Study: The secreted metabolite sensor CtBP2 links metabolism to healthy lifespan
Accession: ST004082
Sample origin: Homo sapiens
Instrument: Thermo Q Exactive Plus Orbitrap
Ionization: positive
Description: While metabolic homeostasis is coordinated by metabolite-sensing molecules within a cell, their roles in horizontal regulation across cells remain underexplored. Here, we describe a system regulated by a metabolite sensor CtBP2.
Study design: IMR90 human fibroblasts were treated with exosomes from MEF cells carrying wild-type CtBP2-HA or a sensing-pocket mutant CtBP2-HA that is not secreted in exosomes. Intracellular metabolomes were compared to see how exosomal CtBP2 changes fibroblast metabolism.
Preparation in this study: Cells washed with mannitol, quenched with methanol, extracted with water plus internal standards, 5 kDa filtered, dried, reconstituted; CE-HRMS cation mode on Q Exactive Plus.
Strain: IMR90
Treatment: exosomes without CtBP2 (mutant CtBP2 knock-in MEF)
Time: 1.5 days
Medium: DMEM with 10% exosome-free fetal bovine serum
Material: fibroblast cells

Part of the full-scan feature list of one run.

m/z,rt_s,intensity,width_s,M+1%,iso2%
826.260,417,1.1e5,4,6,-
712.075,417,7.4e4,4,-,-
708.510,417,6.5e4,4,-,-
623.568,417,6.1e4,4,-,-
709.647,417,5.9e4,4,58,-
708.079,417,3.1e4,4,39,-
619.822,417,2.5e4,5,76,-
623.818,417,1.6e4,6,-,-
543.562,417,1.2e4,3,-,-
830.587,417,1.1e5,5,144,-
712.218,417,1.0e5,4,-,-
712.362,417,9.5e4,4,-,-
712.505,417,7.4e4,4,-,-
623.317,417,4.8e4,4,-,-
623.443,417,4.4e4,5,-,-
293.190,417,3.4e4,4,28,-
825.925,417,3.1e4,4,-,-
711.932,417,3.1e4,4,72,-
84.960,417,2.7e4,31,-,-
74.060,417,1.7e4,33,-,-
158.092,417,1.3e4,2,-,-
830.420,418,4.0e4,4,81,-
712.648,418,5.1e4,4,-,-
381.162,418,3.7e4,3,50,-
623.693,418,2.0e4,5,-,-
168.979,418,2.0e4,7,-,-
571.239,418,1.6e4,4,72,-
558.250,418,1.6e4,2,-,-
659.984,419,7.4e4,6,12,7
69.113,419,3.3e4,3,-,-
712.791,419,2.5e4,5,-,-
194.117,420,2.6e4,7,11,-
77.023,420,1.6e4,30,-,-
446.655,420,1.5e4,5,-,-
558.318,420,8.0e4,4,-,-
743.086,420,4.6e4,4,143,-
446.455,420,2.2e4,3,-,-
61.978,420,1.2e4,2,-,-
446.254,421,2.5e4,3,-,-
160.084,422,6.1e4,3,12,-
218.138,422,1.5e4,6,-,-
111.011,422,1.3e4,29,-,-
287.626,422,6.8e4,3,22,-
400.169,422,1.3e4,3,75,-
319.160,422,1.2e4,3,-,-
301.131,423,2.7e4,3,25,-
158.153,423,9.5e4,2,-,-
293.644,424,5.8e4,2,23,-
296.124,424,3.2e4,2,-,-
88.157,424,3.6e4,4,-,-
615.274,424,1.3e4,3,-,-
91.052,425,1.2e5,3,-,-
112.037,425,3.7e4,5,-,-
61.028,425,6.9e4,4,-,-
159.157,425,5.1e4,4,-,-
92.014,425,3.2e4,4,-,-
132.958,425,3.0e4,5,-,-
322.069,425,1.6e4,4,-,-
290.160,426,3.2e4,5,9,-
278.160,426,2.9e4,5,-,-
264.144,426,2.8e4,5,9,-
248.149,426,2.1e4,6,-,-
321.147,426,2.0e4,4,47,-
201.084,426,1.9e4,4,-,-
74.060,426,1.8e4,11,-,-
480.332,426,1.6e4,4,48,-
260.149,426,1.5e4,4,-,-
492.280,426,1.5e4,4,-,-
250.128,426,1.4e4,5,-,-
246.133,426,1.4e4,4,-,-
318.191,426,1.3e4,5,-,-
128.011,426,3.3e4,4,-,-
294.191,426,2.8e4,5,-,-
304.175,426,2.2e4,5,-,-
294.634,426,1.9e4,3,-,-
224.149,426,1.5e4,5,-,-
276.144,426,1.3e4,5,-,-
667.086,427,1.7e4,7,22,-
273.217,427,1.3e4,3,-,-
156.077,427,2.1e4,4,-,-
194.117,427,1.8e4,9,11,-
175.119,427,1.7e4,4,-,-
104.107,427,1.7e4,4,-,-
118.086,428,1.3e5,7,-,-
206.175,428,4.3e4,3,-,-
162.112,428,1.7e4,3,-,-
184.169,428,1.2e4,3,-,-
659.984,429,1.1e5,5,13,6
122.081,429,1.4e4,7,-,-
308.139,429,3.2e4,4,30,-
391.283,430,2.3e4,43,29,-
141.091,430,1.6e4,10,-,-
325.173,430,1.3e5,4,33,-
193.118,430,3.8e4,3,7,-
174.087,430,2.0e4,3,11,-
220.146,430,1.9e4,4,-,-
649.340,430,1.3e4,4,29,-
300.652,431,8.7e4,4,28,-
69.113,431,4.4e4,7,-,-
101.060,431,1.3e4,43,-,-
